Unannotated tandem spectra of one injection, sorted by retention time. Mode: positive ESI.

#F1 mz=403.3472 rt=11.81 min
-----
123.0508[600]
144.1257[346]
207.1514[346]
230.1023[392]
235.1447[615]
288.1789[392]
361.1891[331]
373.4032[400]
401.3582[431]
403.3522[1000]
-----

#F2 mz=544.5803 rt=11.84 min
-----
133.0941[419]
226.9619[383]
273.9898[376]
291.2100[475]
291.2524[553]
321.2662[397]
429.3066[369]
430.3011[433]
432.4072[468]
544.5845[1000]
-----

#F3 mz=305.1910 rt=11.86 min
-----
136.0925[336]
155.0819[321]
166.9302[343]
175.0450[263]
177.1660[255]
193.1088[263]
236.1661[285]
250.8435[139]
289.1543[234]
305.1887[1000]
-----

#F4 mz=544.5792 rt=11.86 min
-----
132.9965[221]
193.0999[515]
196.0881[229]
457.4974[437]
485.4573[255]
503.4196[251]
541.8663[260]
541.9166[225]
542.3876[234]
544.5750[1000]
-----

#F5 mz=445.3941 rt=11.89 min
-----
107.0963[561]
121.0747[594]
209.8958[627]
235.1532[517]
258.2094[517]
293.1645[583]
390.3472[649]
443.2452[824]
443.3290[594]
443.3727[1000]
-----

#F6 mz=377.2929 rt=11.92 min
-----
111.0195[298]
163.0570[286]
197.1129[268]
233.1514[393]
261.1690[262]
273.2493[262]
317.2033[268]
319.2029[369]
347.2657[274]
375.2828[1000]
-----

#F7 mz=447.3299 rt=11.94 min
-----
102.0163[413]
191.0057[700]
196.1293[373]
257.0923[360]
387.3171[473]
387.3510[507]
391.1957[393]
445.3097[747]
445.3774[1000]
445.4189[893]
-----

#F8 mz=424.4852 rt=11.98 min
-----
130.1701[356]
137.1420[349]
161.1211[417]
172.1873[1000]
193.1495[379]
221.1199[364]
323.1792[576]
353.2730[379]
365.1978[349]
422.2959[379]
-----

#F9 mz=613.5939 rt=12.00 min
-----
254.3187[548]
282.3387[558]
286.3369[548]
319.2529[548]
405.2603[548]
434.4289[537]
583.4520[569]
611.4161[548]
611.5308[611]
611.5920[1000]
-----

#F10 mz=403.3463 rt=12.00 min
-----
123.0588[241]
159.1051[337]
179.0059[273]
191.0884[230]
231.2537[273]
233.1342[273]
249.1364[278]
255.1782[342]
287.1897[251]
403.3513[1000]
-----

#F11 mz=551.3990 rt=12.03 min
-----
254.3069[716]
258.2883[218]
282.3457[358]
284.3198[288]
492.5873[583]
506.6054[343]
548.4397[226]
548.6342[245]
549.4001[405]
551.4069[1000]
-----

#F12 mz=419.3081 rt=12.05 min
-----
75.9443[152]
123.0894[170]
136.0937[161]
361.1866[279]
361.3073[161]
363.2796[183]
376.9070[158]
417.2939[235]
417.3399[291]
419.3117[1000]
-----

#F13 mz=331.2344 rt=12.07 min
-----
114.0977[181]
123.0917[344]
143.8954[185]
145.1157[214]
174.1547[160]
196.9293[219]
201.0652[164]
273.1341[198]
329.2228[160]
331.2377[1000]
-----

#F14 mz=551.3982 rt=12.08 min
-----
124.0564[341]
268.3218[402]
282.3458[536]
297.3598[366]
481.3040[427]
483.3113[402]
492.5959[701]
506.6085[567]
548.4641[353]
549.4038[1000]
-----

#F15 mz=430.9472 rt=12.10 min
-----
123.0520[240]
158.9792[1000]
195.1236[240]
226.9767[387]
277.1656[221]
291.2206[217]
293.1948[249]
373.2773[221]
375.2939[217]
429.2613[318]
-----

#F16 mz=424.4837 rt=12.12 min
-----
93.9293[56]
126.1358[64]
172.1836[693]
173.1869[161]
186.1982[69]
200.2191[249]
201.2220[68]
228.2546[55]
307.2401[58]
424.4896[1000]
-----

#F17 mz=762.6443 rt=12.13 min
-----
226.9771[783]
362.7530[389]
362.9691[394]
420.9445[320]
495.3143[348]
522.6403[971]
523.6458[1000]
581.1506[434]
744.9166[343]
760.6410[394]
-----

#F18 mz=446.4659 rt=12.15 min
-----
123.0499[511]
123.0698[556]
126.1068[634]
193.1132[567]
207.1193[567]
214.0979[511]
215.1535[567]
247.1927[600]
329.2197[656]
444.3417[1000]
-----

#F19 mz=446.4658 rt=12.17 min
-----
135.0905[538]
139.1435[581]
158.9781[1000]
177.0777[623]
251.1543[570]
259.0502[538]
335.2824[527]
341.2516[602]
359.2894[516]
431.4965[527]
-----

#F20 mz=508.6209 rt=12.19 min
-----
107.0928[103]
226.9636[110]
254.3089[300]
282.3496[219]
464.5615[1000]
465.5637[264]
492.5834[144]
505.3883[327]
506.3904[372]
506.5869[137]
-----

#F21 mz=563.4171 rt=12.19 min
-----
122.1157[184]
158.9767[788]
164.9474[209]
226.9724[1000]
314.1945[181]
510.6136[231]
561.3751[275]
561.4218[222]
561.4531[319]
561.5402[281]
-----

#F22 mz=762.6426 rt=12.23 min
-----
145.0610[155]
189.0169[161]
226.9692[221]
319.3065[170]
357.1798[155]
387.2809[151]
522.6454[1000]
523.6475[382]
560.5887[185]
650.5309[191]
-----

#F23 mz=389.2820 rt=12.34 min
-----
123.0598[854]
148.0967[708]
149.0417[1000]
151.1205[708]
189.1056[671]
197.1028[610]
236.1221[586]
237.1325[586]
249.0989[622]
387.2647[610]
-----

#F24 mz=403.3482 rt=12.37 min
-----
151.0506[667]
181.0794[640]
233.1420[694]
247.2412[680]
257.1728[800]
261.1300[640]
317.2864[667]
322.1681[680]
331.2502[733]
343.2560[1000]
-----

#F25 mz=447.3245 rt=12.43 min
-----
207.1250[427]
272.3072[335]
319.2544[482]
333.3263[372]
387.2598[421]
387.3365[415]
389.3409[347]
445.3333[561]
445.3809[829]
445.4280[1000]
-----

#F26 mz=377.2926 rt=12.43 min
-----
107.9782[282]
109.0761[321]
123.0533[321]
167.0856[340]
172.0882[346]
238.1515[282]
249.1338[333]
321.2420[276]
360.3120[372]
375.2896[1000]
-----

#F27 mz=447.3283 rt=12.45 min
-----
111.0261[372]
189.0016[465]
291.2011[314]
333.2382[361]
359.2301[314]
381.2345[314]
399.2779[512]
445.3240[640]
445.3692[1000]
445.4168[930]
-----

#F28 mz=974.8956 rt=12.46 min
-----
123.9755[267]
226.9778[1000]
235.1562[267]
430.9694[667]
498.9623[752]
522.6515[295]
523.6687[395]
566.9603[462]
571.6510[267]
634.9511[538]
-----

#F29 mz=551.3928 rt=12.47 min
-----
254.3165[948]
294.1842[727]
482.3693[753]
483.3260[1000]
483.3564[909]
534.6318[831]
549.3385[831]
549.3900[948]
549.3967[870]
549.5920[805]
-----

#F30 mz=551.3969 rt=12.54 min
-----
226.9778[341]
389.2403[275]
481.2905[275]
548.4117[512]
548.4677[318]
549.0735[304]
549.3539[351]
549.4077[1000]
549.4579[436]
549.4924[469]
-----

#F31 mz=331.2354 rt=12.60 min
-----
121.0763[914]
123.0511[810]
152.0633[707]
157.1192[776]
195.1479[879]
204.1528[707]
258.2627[1000]
270.2566[914]
329.1940[793]
329.2265[742]
-----

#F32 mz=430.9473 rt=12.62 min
-----
125.0304[186]
158.9789[1000]
159.9798[264]
163.1485[190]
223.1250[198]
227.0190[233]
275.0874[202]
361.2636[190]
373.4060[233]
429.3336[403]
-----

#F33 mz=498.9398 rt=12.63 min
-----
100.0970[201]
113.0741[171]
158.9788[1000]
226.9740[726]
417.2347[174]
496.3686[177]
496.5990[686]
496.8875[235]
497.3224[268]
497.3701[348]
-----

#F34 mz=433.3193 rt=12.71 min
-----
99.0898[219]
125.1168[196]
158.9743[913]
235.1683[211]
246.1259[211]
345.1974[234]
431.2998[698]
431.3455[336]
431.3686[208]
433.3130[1000]
-----

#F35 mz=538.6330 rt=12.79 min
-----
155.1221[424]
256.2812[407]
268.3186[429]
282.3363[537]
284.3103[582]
305.2167[316]
475.4095[362]
536.3654[362]
536.6518[1000]
538.6313[819]
-----

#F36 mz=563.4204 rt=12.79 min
-----
132.9950[143]
158.9742[184]
226.9656[1000]
256.2878[103]
263.1812[102]
561.3917[343]
561.4505[103]
561.5009[112]
561.5352[191]
563.4203[518]
-----

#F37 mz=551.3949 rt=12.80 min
-----
226.9673[373]
254.2978[283]
282.3316[348]
487.4411[307]
492.5880[397]
508.5671[250]
549.3122[369]
549.3898[545]
549.6003[291]
551.3884[1000]
-----

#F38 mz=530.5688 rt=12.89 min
-----
158.9767[200]
193.0913[150]
226.9675[158]
259.1143[172]
263.1379[182]
361.3179[166]
403.2679[148]
513.4265[140]
528.4943[176]
530.5622[1000]
-----

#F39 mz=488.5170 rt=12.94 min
-----
123.0462[1000]
123.1324[662]
215.1354[753]
217.0607[650]
268.3253[974]
278.1957[740]
307.1684[909]
320.2646[662]
321.9052[727]
485.4425[701]
-----

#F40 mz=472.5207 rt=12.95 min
-----
116.0589[252]
121.1022[106]
145.0564[121]
172.1282[167]
403.3405[123]
415.2255[123]
416.3091[114]
422.3127[136]
469.5222[114]
472.5154[1000]
-----

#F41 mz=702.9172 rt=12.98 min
-----
226.9651[636]
294.9563[198]
362.9476[896]
363.9465[308]
430.9414[1000]
498.9351[234]
699.5021[153]
699.7093[143]
700.5428[163]
700.5645[137]
-----

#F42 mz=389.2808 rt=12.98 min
-----
144.0438[85]
172.1202[98]
179.1491[87]
213.9920[133]
287.1562[87]
319.1925[94]
333.2239[146]
387.2566[209]
387.3035[91]
389.2773[1000]
-----

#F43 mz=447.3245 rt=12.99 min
-----
90.9830[131]
158.9759[129]
181.0992[131]
226.9715[161]
241.0509[113]
277.1609[175]
388.2281[123]
445.3095[296]
445.3924[288]
447.3179[1000]
-----

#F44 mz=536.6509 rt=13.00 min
-----
256.2770[257]
284.3036[294]
433.3103[261]
475.3748[210]
520.5756[276]
533.3389[217]
534.3962[312]
534.5707[294]
534.6038[235]
536.6521[1000]
-----

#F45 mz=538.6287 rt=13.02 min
-----
98.1036[201]
100.1168[208]
226.9719[260]
256.2777[403]
270.3325[247]
284.3134[319]
473.4231[208]
495.3075[264]
536.6465[854]
538.6262[1000]
-----

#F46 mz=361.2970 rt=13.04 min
-----
96.9222[325]
134.1527[383]
150.1165[308]
158.9682[1000]
180.9916[342]
221.1223[400]
221.1608[317]
239.1328[342]
291.2142[342]
317.1928[317]
-----

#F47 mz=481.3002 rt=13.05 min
-----
256.2751[356]
290.8950[329]
297.1852[389]
300.1848[329]
307.1389[342]
420.3414[342]
451.2799[1000]
478.3260[671]
479.3095[403]
479.3579[470]
-----

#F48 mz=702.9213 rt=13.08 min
-----
226.9641[809]
310.9171[153]
362.9465[868]
363.9527[153]
430.9377[1000]
431.9411[180]
498.9290[411]
566.9200[218]
700.0408[177]
700.5805[185]
-----

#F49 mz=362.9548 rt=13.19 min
-----
102.0999[157]
158.9755[1000]
180.9949[229]
193.0934[216]
203.0711[173]
226.9662[369]
268.3224[150]
278.1962[150]
289.1513[154]
303.3159[177]
-----

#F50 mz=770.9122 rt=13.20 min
-----
133.0968[99]
226.9678[1000]
242.9408[117]
263.1425[102]
294.9623[226]
339.3601[97]
362.9532[796]
363.9596[110]
430.9472[791]
498.9434[185]
-----

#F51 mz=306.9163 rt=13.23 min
-----
101.0648[407]
179.0774[472]
182.0462[537]
183.0600[463]
190.8816[454]
192.9828[435]
198.1013[472]
272.1146[398]
287.0971[472]
305.1785[1000]
-----

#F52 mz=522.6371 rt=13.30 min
-----
137.0734[52]
150.9606[125]
166.1815[53]
168.9677[79]
186.9912[51]
267.9932[49]
393.8596[49]
405.2773[49]
476.2938[49]
522.6371[1000]
-----

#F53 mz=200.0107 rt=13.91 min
-----
107.0026[440]
116.9853[698]
120.9651[793]
121.9644[440]
140.9636[457]
140.9722[638]
156.9815[1000]
161.9241[431]
174.9905[785]
175.0227[448]
-----

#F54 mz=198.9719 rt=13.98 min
-----
99.0856[393]
120.9630[436]
125.0074[419]
125.0431[419]
138.9630[598]
156.9751[649]
158.0146[436]
166.9824[427]
174.9881[1000]
176.9955[444]
-----

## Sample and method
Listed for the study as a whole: Acropora, Porites
Acquired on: maXis
Run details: setting: Starbuck island; transect sample: B; material: coral or algae tissue disc; method: maXis qTOF positive mode; extract: 70% methanol
Dataset: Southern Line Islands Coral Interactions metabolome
